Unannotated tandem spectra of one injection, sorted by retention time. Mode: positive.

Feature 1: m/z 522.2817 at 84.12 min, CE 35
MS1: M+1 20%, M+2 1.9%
{"peaks": [[337.2949,100],[504.3274,10]]}

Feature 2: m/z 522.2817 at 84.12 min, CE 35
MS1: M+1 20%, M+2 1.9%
{"peaks": [[337.3318,100],[338.3374,54],[504.2520,15],[505.3723,7]]}

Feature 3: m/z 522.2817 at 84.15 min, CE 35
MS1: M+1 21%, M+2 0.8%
{"peaks": [[337.3708,100],[504.3815,9]]}

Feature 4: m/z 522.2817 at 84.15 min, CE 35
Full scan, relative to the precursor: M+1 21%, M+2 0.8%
{"peaks": [[337.3408,100],[504.3001,18],[338.3610,11]]}

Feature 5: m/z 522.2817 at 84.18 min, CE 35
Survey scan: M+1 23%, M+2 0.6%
{"peaks": [[337.3770,100],[504.2907,9]]}

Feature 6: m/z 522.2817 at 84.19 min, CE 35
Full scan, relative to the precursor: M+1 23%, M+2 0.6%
{"peaks": [[337.3644,100],[338.3593,57],[504.2956,16],[505.3782,9]]}

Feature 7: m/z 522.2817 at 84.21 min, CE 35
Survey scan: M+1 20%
{"peaks": [[337.3138,100],[504.2853,10]]}

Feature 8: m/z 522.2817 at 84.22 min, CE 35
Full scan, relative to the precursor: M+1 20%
{"peaks": [[337.3242,100],[338.3392,71],[504.2924,16],[505.2435,10]]}

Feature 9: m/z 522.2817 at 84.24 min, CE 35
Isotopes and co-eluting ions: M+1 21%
{"peaks": [[337.3179,100],[504.2878,9],[503.6620,5]]}

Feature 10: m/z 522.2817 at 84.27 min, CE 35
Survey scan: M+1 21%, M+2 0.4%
{"peaks": [[337.3466,100],[504.3195,9],[503.6122,5]]}

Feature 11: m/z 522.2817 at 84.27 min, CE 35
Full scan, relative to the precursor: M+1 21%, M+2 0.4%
{"peaks": [[337.2960,100],[504.2491,17],[338.3264,15]]}

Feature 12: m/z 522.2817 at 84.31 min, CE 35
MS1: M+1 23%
{"peaks": [[337.3113,100],[504.3632,10]]}

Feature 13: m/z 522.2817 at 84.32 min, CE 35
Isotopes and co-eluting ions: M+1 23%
{"peaks": [[337.3597,100],[338.3721,43],[504.3242,17],[505.3318,7]]}

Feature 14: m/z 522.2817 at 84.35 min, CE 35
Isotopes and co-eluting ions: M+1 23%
{"peaks": [[337.3279,100],[504.4069,9]]}

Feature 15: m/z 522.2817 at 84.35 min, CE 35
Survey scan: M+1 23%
{"peaks": [[337.3320,100],[338.3297,49],[504.3066,18],[505.2853,9]]}

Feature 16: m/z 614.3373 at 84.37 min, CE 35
{"peaks": [[595.6050,100],[596.5100,47],[604.4813,27],[576.9518,26],[552.7934,26],[597.2880,22],[585.4487,19],[553.4884,17],[568.5837,16],[525.5272,16],[265.3055,15],[599.2098,14],[527.0133,13],[605.2361,12],[571.5367,12],[309.1644,11],[489.6578,11],[497.3818,11],[582.4687,11],[567.6921,11],[546.8483,10],[351.2546,10],[570.7785,9],[410.9396,9],[367.1700,9],[337.2719,9],[443.3354,9],[483.3782,9]]}

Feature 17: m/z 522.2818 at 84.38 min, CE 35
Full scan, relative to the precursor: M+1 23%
{"peaks": [[337.3102,100],[504.3368,10]]}

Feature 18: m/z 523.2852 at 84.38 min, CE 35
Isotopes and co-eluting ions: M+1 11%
{"peaks": [[337.3389,100],[504.2991,19],[505.2779,7]]}

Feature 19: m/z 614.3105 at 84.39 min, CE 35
{"peaks": [[595.6044,100],[596.6357,93],[604.8563,48],[567.4764,35],[576.5550,27],[555.3975,25],[581.6481,25],[420.4297,22],[276.8084,19],[449.1929,19],[546.3507,19],[540.2291,18],[425.4567,18],[407.5000,18],[453.3086,18],[393.3909,17],[549.6315,17],[472.5279,17],[371.2374,17],[583.2615,17],[539.4620,16],[373.4557,15],[410.3061,14],[258.1576,14],[568.2226,14],[482.5424,14],[582.3985,14],[415.2778,13]]}

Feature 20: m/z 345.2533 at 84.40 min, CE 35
{"peaks": [[286.2310,100],[328.3547,79],[162.0703,78],[206.1040,38],[205.0206,37],[189.0400,35],[327.3408,34],[207.1274,27],[188.0854,23],[147.9892,17],[160.0853,15],[174.0497,15],[300.2618,14],[161.1611,13],[309.2172,11],[193.0710,11],[175.9673,8],[232.2518,8],[244.2594,7],[120.1076,7],[317.2745,7],[274.2782,7],[163.1021,5],[134.0974,5]]}

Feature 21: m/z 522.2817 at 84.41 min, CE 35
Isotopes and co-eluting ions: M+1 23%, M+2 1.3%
{"peaks": [[337.3040,100],[504.4108,10],[503.6155,5]]}

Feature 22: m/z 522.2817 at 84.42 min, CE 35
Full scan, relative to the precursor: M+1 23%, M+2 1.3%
{"peaks": [[337.3214,100],[338.3301,40],[504.2777,20],[505.3010,7]]}

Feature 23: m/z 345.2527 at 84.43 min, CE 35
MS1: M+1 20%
{"peaks": [[286.2343,100],[328.2834,97],[162.0593,90],[205.0555,44],[189.0523,40],[206.0956,36],[207.0785,36],[327.3883,32],[188.0197,27],[159.9975,21],[148.1061,19],[174.0058,18],[161.1181,16],[300.2311,14],[193.0557,11],[232.2370,10],[274.2935,10],[176.0770,9],[309.1942,9],[244.2786,9],[268.3114,8],[163.0157,7],[134.0098,7],[147.0611,7],[329.2797,6],[287.3285,6],[310.3162,6],[284.2205,5]]}

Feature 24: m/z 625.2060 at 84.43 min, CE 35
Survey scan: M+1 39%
{"peaks": [[487.1436,100],[607.4915,97],[606.7103,66],[504.1740,58],[384.1709,27],[505.1317,23],[349.1439,22],[485.9816,22],[366.8314,22],[565.1525,21],[241.1743,19],[391.1401,13],[443.3627,13],[581.5516,13],[616.0168,12],[594.3625,11],[593.3729,10],[588.6906,9],[397.0678,9],[296.2255,9],[468.7596,8],[411.4099,8],[201.2165,8],[438.4219,8],[579.2301,8],[337.4149,8],[535.4742,8],[495.6913,8]]}

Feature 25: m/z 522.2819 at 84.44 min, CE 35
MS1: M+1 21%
{"peaks": [[337.3487,100],[504.2918,11],[503.6020,7]]}

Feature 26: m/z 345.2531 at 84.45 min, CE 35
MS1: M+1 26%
{"peaks": [[286.2674,100],[328.2856,89],[162.0181,79],[206.0872,38],[205.0805,37],[189.0547,31],[207.1755,28],[188.0734,24],[148.0772,21],[160.0164,20],[174.1221,18],[161.1253,17],[300.2677,12],[193.0924,9],[176.0329,8],[232.2761,8],[147.1063,8],[120.0183,7],[309.2907,7],[134.0204,6],[163.0867,6],[274.2417,6],[244.2126,6],[329.2957,5],[268.2794,4],[146.0857,4]]}

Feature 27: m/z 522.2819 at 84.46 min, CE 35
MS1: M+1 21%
{"peaks": [[337.3276,100],[338.3278,58],[504.2686,15],[505.3196,9]]}

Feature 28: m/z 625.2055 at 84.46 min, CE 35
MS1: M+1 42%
{"peaks": [[607.4042,100],[487.2335,93],[504.1781,74],[606.5623,58],[486.2333,43],[384.2231,39],[589.2700,31],[349.2120,28],[505.2685,24],[563.3625,23],[367.2561,21],[241.1541,15],[608.5768,12],[565.5751,11],[579.3724,10],[443.6586,9],[442.9567,8],[385.2244,8],[382.1873,8],[593.4930,7],[467.5646,7],[596.6568,7],[491.1439,7],[469.2472,7],[575.0208,7],[519.3427,6],[381.3156,6],[405.4101,6]]}

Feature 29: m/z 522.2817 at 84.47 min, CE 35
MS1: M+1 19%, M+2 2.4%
{"peaks": [[337.3507,100],[504.3416,9],[503.6847,7]]}

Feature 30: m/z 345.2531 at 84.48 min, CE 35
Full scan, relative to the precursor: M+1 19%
{"peaks": [[328.2986,100],[286.2582,97],[162.0698,90],[205.0600,44],[206.0551,44],[189.1223,36],[207.0895,35],[188.0775,25],[148.0955,24],[161.1219,21],[174.1654,20],[159.9749,19],[327.3164,17],[300.3657,13],[193.0638,13],[175.9837,8],[232.2528,8],[244.1956,7],[147.0506,7],[120.1117,7],[310.3033,7],[133.9595,6],[163.0982,5],[317.3900,5],[329.3908,4],[309.3001,4],[202.1513,4]]}

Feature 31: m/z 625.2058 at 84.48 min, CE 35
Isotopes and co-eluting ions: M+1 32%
{"peaks": [[487.1469,100],[607.4457,81],[504.2133,66],[606.5838,43],[384.2570,33],[349.2106,24],[241.2011,21],[486.0854,20],[505.1826,14],[443.2975,13],[469.3118,12],[589.0349,12],[565.4866,10],[579.5214,8],[581.3285,8],[373.2504,7],[595.7258,7],[563.5836,7],[385.2529,6],[368.3708,6],[562.5255,6],[549.6724,6],[428.7421,6],[507.4024,5],[616.1531,5],[459.3338,5],[391.1110,5],[554.8076,5]]}

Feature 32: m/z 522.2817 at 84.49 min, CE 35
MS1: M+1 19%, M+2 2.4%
{"peaks": [[337.3408,100],[338.4166,59],[504.3185,20],[505.3102,9]]}

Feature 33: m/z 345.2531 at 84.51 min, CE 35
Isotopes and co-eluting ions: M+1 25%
{"peaks": [[286.2875,100],[328.2878,91],[162.0479,80],[206.0790,37],[205.0781,35],[207.1937,31],[188.0487,30],[189.0515,28],[148.0219,21],[174.0922,21],[160.0366,18],[161.1345,14],[193.1594,12],[300.3763,12],[274.3431,10],[146.9726,9],[232.2896,8],[176.0684,7],[120.0532,6],[317.3696,6],[310.3797,5],[134.0113,5],[163.0372,5],[268.2626,4]]}

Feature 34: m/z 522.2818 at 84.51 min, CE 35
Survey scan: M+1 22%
{"peaks": [[337.3123,100],[504.4573,10],[503.5788,8]]}

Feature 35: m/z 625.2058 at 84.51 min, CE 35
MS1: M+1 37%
{"peaks": [[607.3492,100],[504.1758,75],[487.2228,63],[384.3049,26],[505.2991,21],[349.2056,21],[606.6711,19],[241.1750,15],[485.7682,13],[469.3853,12],[589.4684,11],[592.6378,11],[561.3676,10],[367.2112,10],[563.2703,10],[579.3611,10],[393.1671,9],[318.7422,9],[606.0388,9],[369.0112,9],[441.3242,8],[593.3781,8],[581.5324,8],[385.1360,8],[564.6449,8],[452.6542,7],[455.1624,6],[351.2552,6]]}

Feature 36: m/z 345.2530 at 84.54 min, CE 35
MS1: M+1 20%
{"peaks": [[286.2438,100],[328.3432,99],[162.0695,81],[206.0734,44],[205.0062,38],[207.0932,31],[189.0719,28],[188.0364,26],[160.1043,21],[147.9967,19],[161.1078,19],[173.9938,18],[300.2857,17],[193.0628,14],[327.2484,12],[274.2924,9],[163.0661,9],[147.0462,8],[134.0778,7],[176.0378,6],[317.3431,5],[244.2501,5],[310.3029,4],[120.0178,4]]}

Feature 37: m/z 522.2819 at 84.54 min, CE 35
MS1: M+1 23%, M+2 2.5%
{"peaks": [[337.3260,100],[504.3754,10]]}

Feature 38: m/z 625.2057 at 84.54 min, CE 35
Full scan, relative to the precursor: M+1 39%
{"peaks": [[487.2429,100],[607.4379,87],[504.1840,56],[384.2005,47],[606.6371,31],[349.3073,28],[505.1757,21],[486.0372,20],[589.2805,19],[385.2825,13],[563.4224,12],[241.1380,11],[443.3521,11],[581.2430,9],[367.2935,9],[388.9382,7],[373.1717,7],[608.3922,7],[377.2458,7],[566.4827,6],[469.2553,6],[380.7910,6],[439.0920,6],[531.3284,5],[565.3349,5],[561.5401,5],[593.4933,5],[521.7173,5]]}

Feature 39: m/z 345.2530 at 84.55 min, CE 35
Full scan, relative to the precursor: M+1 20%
{"peaks": [[286.2964,100],[328.3322,87],[162.0844,80],[206.0648,45],[205.0788,43],[207.1494,39],[189.0787,35],[188.0216,25],[148.0254,23],[329.2849,22],[159.9716,22],[287.2874,20],[174.0244,19],[163.1395,17],[300.2998,13],[193.1894,11],[120.0278,8],[232.2379,8],[176.0651,8],[147.1354,8],[274.2490,7],[244.2607,7],[134.0998,6],[190.0740,6],[208.0990,5],[268.2487,5],[310.3125,4],[149.0975,4]]}

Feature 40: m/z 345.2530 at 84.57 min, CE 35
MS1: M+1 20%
{"peaks": [[286.2275,100],[328.3027,82],[162.1104,82],[206.0747,42],[205.0758,40],[189.1360,34],[207.2201,29],[188.0594,23],[148.0574,23],[174.0331,19],[160.0020,16],[300.3602,15],[161.0475,13],[176.0534,11],[193.0356,9],[327.2427,8],[232.0690,8],[274.2419,5],[147.0673,5],[317.2887,5],[163.1351,5],[134.0837,4],[310.3837,4]]}

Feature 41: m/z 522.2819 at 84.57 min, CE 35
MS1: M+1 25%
{"peaks": [[337.3370,100],[504.4546,11]]}

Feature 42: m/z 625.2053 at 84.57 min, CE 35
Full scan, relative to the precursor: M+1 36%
{"peaks": [[607.3048,100],[487.2943,94],[504.1898,55],[486.3726,37],[384.1815,34],[349.2510,20],[241.1151,17],[505.2047,15],[443.2075,15],[606.3836,15],[589.4352,13],[385.3948,11],[367.2573,11],[469.3042,10],[579.4232,9],[581.0388,8],[561.3926,7],[563.3234,7],[425.2127,7],[323.1863,7],[593.5670,6],[564.6526,6],[551.7186,6],[365.0795,5],[565.4310,5],[310.2328,5],[588.7469,5],[441.1462,4]]}

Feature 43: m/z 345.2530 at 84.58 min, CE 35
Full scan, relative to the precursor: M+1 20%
{"peaks": [[286.2286,100],[328.3102,98],[162.0583,98],[206.1450,51],[189.1114,43],[205.0891,43],[207.1109,41],[287.3246,31],[188.0175,28],[329.3933,27],[160.0052,26],[148.0932,24],[161.1236,21],[174.0812,21],[163.1311,17],[300.2430,15],[193.1438,11],[232.2144,10],[176.0613,9],[274.2744,8],[244.2459,7],[147.0654,7],[120.0753,7],[134.0425,7],[190.0578,7],[327.2479,7],[146.1831,6],[268.2828,6]]}

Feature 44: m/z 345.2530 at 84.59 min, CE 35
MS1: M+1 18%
{"peaks": [[286.2620,100],[162.1549,87],[328.4004,82],[205.0667,35],[206.0894,35],[189.0495,32],[207.0972,27],[159.9922,23],[187.9770,21],[174.0851,20],[148.0795,20],[161.0711,14],[300.3713,13],[193.0929,11],[232.2045,8],[176.0854,8],[147.0817,6],[310.3264,6],[244.2066,6],[133.9601,5],[163.1642,5],[268.1150,5],[120.0054,5]]}

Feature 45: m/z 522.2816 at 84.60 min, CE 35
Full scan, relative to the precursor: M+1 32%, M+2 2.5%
{"peaks": [[337.3184,100],[504.3325,12],[503.5812,8]]}

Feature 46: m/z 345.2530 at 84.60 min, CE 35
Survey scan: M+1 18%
{"peaks": [[286.2932,100],[328.2131,91],[162.0605,86],[206.0839,46],[189.0103,39],[207.1026,39],[205.0794,34],[287.3190,29],[329.3964,26],[148.0137,22],[174.0524,22],[161.1381,20],[160.0951,20],[188.0895,19],[163.0385,17],[300.2213,15],[232.2183,10],[193.1411,10],[176.0513,9],[244.1829,8],[119.9970,7],[134.0749,7],[147.0504,6],[190.0999,6],[268.3150,6],[310.2925,6],[208.2254,5],[317.3246,4]]}

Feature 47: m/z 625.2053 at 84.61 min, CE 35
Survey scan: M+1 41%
{"peaks": [[607.1664,100],[487.1885,57],[504.1506,57],[384.2238,22],[349.2391,18],[241.0833,14],[505.2038,12],[486.3889,12],[565.2112,9],[589.3278,8],[579.2462,7],[452.7784,7],[385.0824,6],[469.2139,6],[523.7617,5],[443.2768,5],[563.3450,5],[273.1779,5],[596.2834,4],[581.2117,4],[390.8078,4]]}

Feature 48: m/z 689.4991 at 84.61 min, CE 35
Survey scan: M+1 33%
{"peaks": [[671.3502,100],[645.5545,46],[657.3913,39],[672.5497,31],[603.3901,29],[643.4073,26],[345.3217,25],[615.5784,20],[412.8619,19],[653.4339,19],[503.2922,18],[586.6061,17],[631.4041,16],[515.3681,14],[399.4682,14],[629.4011,14],[606.9297,13],[319.2050,13],[309.1069,12],[628.2634,12],[485.4221,12],[416.1759,11],[421.1787,11],[665.8784,10],[566.7534,10],[467.3803,10],[387.2366,10],[331.2805,9]]}

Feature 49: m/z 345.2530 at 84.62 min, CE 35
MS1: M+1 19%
{"peaks": [[286.2573,100],[328.2862,84],[162.0555,78],[206.0770,35],[205.0595,35],[189.0568,30],[207.1416,27],[148.0840,20],[187.9812,20],[174.1592,18],[160.0318,14],[161.1625,13],[300.2734,13],[193.0578,12],[244.2714,11],[232.2578,9],[163.1483,7],[147.0280,7],[268.2732,7],[120.1052,7],[176.1299,6],[310.3440,6],[146.0280,5],[329.3946,5],[133.9949,4]]}

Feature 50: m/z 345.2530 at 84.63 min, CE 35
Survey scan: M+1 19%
{"peaks": [[286.2154,100],[162.0626,95],[328.2888,89],[206.0716,53],[205.0319,45],[207.1332,44],[189.0233,40],[329.2930,29],[188.0366,29],[148.0956,25],[160.0205,24],[161.0698,21],[174.1587,20],[163.0490,19],[300.3157,12],[147.0959,11],[193.1024,10],[176.1130,10],[232.2232,9],[133.9942,9],[317.3187,9],[120.0628,8],[190.1244,8],[274.2559,8],[268.2655,7],[244.2534,6],[301.2884,5],[208.2209,5]]}

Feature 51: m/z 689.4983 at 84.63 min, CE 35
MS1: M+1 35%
{"peaks": [[671.3103,100],[615.5170,67],[672.3511,40],[657.5151,35],[648.0103,30],[629.8105,22],[278.2631,21],[516.7736,20],[493.4692,19],[507.1996,19],[570.2585,19],[591.7180,16],[600.5908,16],[673.2245,15],[650.0179,14],[208.1345,14],[645.1334,13],[401.3411,13],[546.6265,12],[321.9856,12],[445.4398,12],[606.4051,12],[489.2869,11],[563.2419,11],[653.3793,11],[389.3809,11],[661.7045,11],[316.3909,10]]}

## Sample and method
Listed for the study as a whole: Petroselinum crispum, blank sample
Mass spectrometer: LTQ-FT (Thermo Fisher Scientific)
Sample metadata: cultivar: Paramount; treatment: cultivation shelf grown; organism: Petroselinum crispum
Dataset: LC-MS analysis of parsley
Accession: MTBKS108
